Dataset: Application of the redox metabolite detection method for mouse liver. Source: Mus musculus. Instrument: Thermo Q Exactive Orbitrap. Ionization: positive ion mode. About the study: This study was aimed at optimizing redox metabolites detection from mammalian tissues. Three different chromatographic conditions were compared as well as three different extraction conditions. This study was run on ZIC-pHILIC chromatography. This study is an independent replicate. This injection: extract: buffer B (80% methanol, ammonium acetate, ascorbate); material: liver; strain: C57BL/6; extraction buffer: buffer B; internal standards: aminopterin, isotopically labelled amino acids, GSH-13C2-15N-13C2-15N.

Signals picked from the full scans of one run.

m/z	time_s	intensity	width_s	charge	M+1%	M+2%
378.150	505	1.0e5	15	-	-	-
82.014	505	3.3e4	15	-	-	-
141.102	505	3.1e4	23	-	-	-
761.586	505	3.0e4	9	-	-	-
160.097	505	2.2e4	24	-	-	-
74.099	506	5.5e4	32	-	-	-
222.005	506	4.7e4	29	-	-	-
202.960	506	3.9e4	11	-	-	-
142.098	506	2.6e4	12	-	-	-
114.055	506	2.3e4	17	-	-	-
118.065	506	2.1e4	15	-	-	-
220.971	508	3.4e4	12	-	-	-
287.221	508	3.0e4	32	-	-	-
194.175	508	2.7e4	14	-	-	-
202.069	509	1.3e5	21	-	-	-
180.978	509	1.3e5	23	-	-	-
400.132	509	4.9e4	15	-	-	-
165.001	509	4.3e4	15	-	-	-
194.997	509	3.1e4	33	-	-	-
131.118	509	3.1e4	29	-	-	-
406.132	511	1.1e5	26	-	-	-
241.129	511	8.5e4	15	-	-	-
216.066	511	6.0e4	27	-	-	-
186.160	511	5.7e4	66	-	-	-
214.032	511	5.0e4	38	-	-	-
148.097	511	4.8e4	18	-	-	-
125.107	511	4.8e4	105	-	-	-
74.094	511	4.3e4	74	-	-	-
186.149	511	3.7e4	42	-	-	-
403.014	511	3.6e4	18	-	-	-
166.086	511	2.8e4	21	-	-	-
170.118	511	2.1e4	11	-	-	-
174.087	512	9.3e4	17	-	-	-
176.128	512	8.6e4	17	-	-	-
141.999	512	8.4e4	20	-	-	-
193.095	512	5.9e4	27	-	-	-
316.188	512	5.1e4	35	-	-	-
263.011	512	4.3e4	12	-	-	-
170.129	512	3.5e4	96	-	-	-
168.123	512	3.2e4	41	-	-	-
157.170	512	3.1e4	41	-	-	-
493.350	514	1.9e5	30	-	-	-
521.381	514	1.7e5	33	1	33	-
457.158	514	5.0e4	29	-	-	-
185.963	514	4.2e4	17	-	-	-
220.178	514	3.1e4	35	-	-	-
280.162	514	2.6e4	9	-	-	-
441.154	515	1.8e5	8	-	-	-
181.028	515	1.1e5	28	-	-	-
349.117	515	9.6e4	54	-	-	-
310.113	515	8.6e4	14	-	-	-
232.043	515	5.8e4	36	-	-	-
234.134	515	5.6e4	18	-	-	-
557.247	515	5.6e4	30	-	-	-
274.092	515	5.3e4	15	-	-	-
292.102	515	4.3e4	8	-	-	-
150.027	515	3.8e4	54	-	-	-
129.066	517	1.4e5	17	-	-	-
263.073	517	1.3e5	17	-	-	-
332.095	517	7.7e4	15	-	-	-
323.021	517	4.5e4	12	-	-	-
257.003	517	4.5e4	17	-	-	-
185.092	517	2.6e4	27	-	-	-
127.075	517	2.5e4	12	-	-	-
431.070	518	1.2e5	12	-	-	-
281.030	518	1.1e5	22	-	-	-
191.103	518	8.0e4	12	-	-	-
453.052	518	6.5e4	12	-	-	-
323.000	518	6.2e4	23	-	-	-
233.149	518	6.1e4	12	-	-	-
269.116	518	6.0e4	14	-	-	-
459.070	518	5.5e4	15	-	-	-
298.097	518	5.2e4	15	-	-	-
494.353	518	4.6e4	33	-	-	-
437.075	518	4.1e4	11	-	-	-
169.122	518	3.9e4	36	-	-	-
252.144	518	3.8e4	15	-	-	-
98.071	518	3.1e4	30	-	-	-
125.096	518	3.0e4	29	-	-	-
168.138	518	3.0e4	36	-	-	-
280.105	518	2.4e4	15	-	-	-
156.082	520	1.8e5	18	-	-	-
125.076	520	1.7e5	15	-	-	-
205.057	520	1.5e5	28	-	-	-
301.074	520	6.4e4	33	-	-	-
407.096	520	6.3e4	13	-	-	-
286.139	520	5.2e4	14	-	-	-
509.324	520	4.4e4	24	-	-	-
397.065	520	4.2e4	9	-	-	-
191.129	520	3.7e4	86	-	-	-
334.098	520	3.6e4	10	-	-	-
246.181	520	3.5e4	7	-	-	-
429.078	520	3.3e4	12	-	-	-
302.070	521	1.9e5	36	-	-	-
221.063	521	1.5e5	25	-	-	-
74.060	521	1.5e5	18	-	-	-
399.098	521	1.1e5	17	-	-	-
142.086	521	3.0e4	36	-	-	-
195.138	521	2.2e4	17	-	-	-
318.129	523	1.6e5	19	-	-	-
165.051	523	1.3e5	30	-	-	-
338.182	523	1.1e5	18	-	-	-
385.150	523	8.3e4	31	-	-	-
339.059	523	6.2e4	27	-	-	-
333.569	523	6.2e4	9	-	-	-
161.092	523	6.1e4	19	-	-	-
154.134	523	5.3e4	144	-	-	-
328.090	523	4.2e4	10	-	-	-
158.118	523	3.0e4	10	-	-	-
550.217	523	3.0e4	20	-	-	-
168.077	523	2.9e4	9	-	-	-
140.002	524	1.3e5	42	-	-	-
782.568	524	1.2e5	15	-	-	-
759.571	524	9.9e4	21	-	-	-
164.085	524	9.7e4	19	-	-	-
291.070	524	8.1e4	10	-	-	-
710.095	524	8.0e4	13	-	-	-
399.081	524	7.9e4	28	-	-	-
184.045	524	7.2e4	25	-	-	-
496.339	524	7.2e4	30	-	-	-
144.102	524	7.1e4	6	-	-	-
406.079	524	6.3e4	21	-	-	-
138.055	524	6.2e4	12	-	-	-
780.550	524	5.9e4	12	-	-	-
251.123	524	4.6e4	10	-	-	-
74.014	524	4.6e4	10	-	-	-
152.118	524	4.3e4	83	-	-	-
157.133	524	3.8e4	12	-	-	-
614.482	524	3.3e4	26	-	-	-
183.102	524	3.2e4	41	-	-	-
131.118	524	3.1e4	9	-	-	-
207.124	524	3.0e4	13	-	-	-
181.122	524	2.6e4	15	-	-	-
82.052	526	9.4e4	27	-	-	-
179.056	526	9.0e4	12	-	-	-
203.045	526	7.9e4	24	-	-	-
209.033	526	6.8e4	18	-	-	-
124.024	526	5.7e4	24	-	-	-
309.227	526	3.7e4	18	-	-	-
759.217	526	3.6e4	18	-	-	-
290.075	527	2.0e5	16	-	-	-
188.176	527	1.3e5	63	-	-	-
367.066	527	1.2e5	12	-	-	-
200.044	527	1.1e5	12	-	-	-
389.047	527	8.8e4	12	-	-	-
689.116	527	7.3e4	13	-	-	-
413.083	527	6.5e4	23	-	-	-
219.018	527	6.3e4	22	-	-	-
279.038	527	5.2e4	25	-	-	-
98.975	527	4.6e4	25	-	-	-
203.040	527	4.3e4	24	-	-	-
200.023	527	4.2e4	22	-	-	-
499.205	527	3.7e4	26	-	-	-
435.057	527	2.8e4	21	-	-	-
111.075	529	1.9e5	22	-	-	-
210.089	529	1.3e5	22	-	-	-
253.023	529	1.1e5	18	-	-	-
495.076	529	8.2e4	16	-	-	-
384.119	529	6.5e4	27	-	-	-
143.019	529	4.8e4	22	-	-	-
332.005	529	3.6e4	119	-	-	-
367.164	529	3.4e4	12	-	-	-
422.338	529	2.7e4	29	-	-	-
366.128	530	1.7e5	12	-	-	-
306.030	530	1.7e5	25	-	-	-
132.070	530	1.2e5	16	-	-	-
156.130	530	8.0e4	13	-	-	-
335.094	530	7.7e4	16	-	-	-
203.062	530	6.6e4	12	-	-	-
138.066	530	6.4e4	21	-	-	-
95.060	530	6.0e4	27	-	-	-
494.079	530	5.3e4	9	-	-	-
114.055	530	3.6e4	7	-	-	-
169.986	532	2.0e5	12	-	-	-
136.048	532	1.8e5	10	-	-	-
401.214	532	1.3e5	22	-	-	-
156.068	532	1.2e5	19	-	-	-
328.054	532	1.1e5	16	-	-	-
549.413	532	7.0e4	36	-	-	-
469.079	532	6.3e4	21	-	-	-
408.079	532	5.8e4	21	-	-	-
790.101	532	5.4e4	9	-	-	-
101.107	532	5.2e4	97	-	-	-
111.068	532	5.0e4	24	-	-	-
177.091	532	2.8e4	10	-	-	-
469.047	533	1.8e5	12	-	-	-
86.060	533	1.2e5	22	-	-	-
524.095	533	1.2e5	12	-	-	-
221.018	533	1.1e5	10	-	-	-
458.167	533	9.2e4	12	-	-	-
158.084	533	8.5e4	19	-	-	-
337.011	533	7.8e4	7	-	-	-
179.107	533	7.3e4	262	-	-	-
251.046	533	4.6e4	37	-	-	-
236.113	533	3.1e4	10	-	-	-
758.568	535	1.6e5	37	-	-	-
468.141	535	1.3e5	10	-	-	-
250.111	535	7.9e4	10	-	-	-
414.177	535	7.1e4	30	-	-	-
425.287	535	6.4e4	28	-	-	-
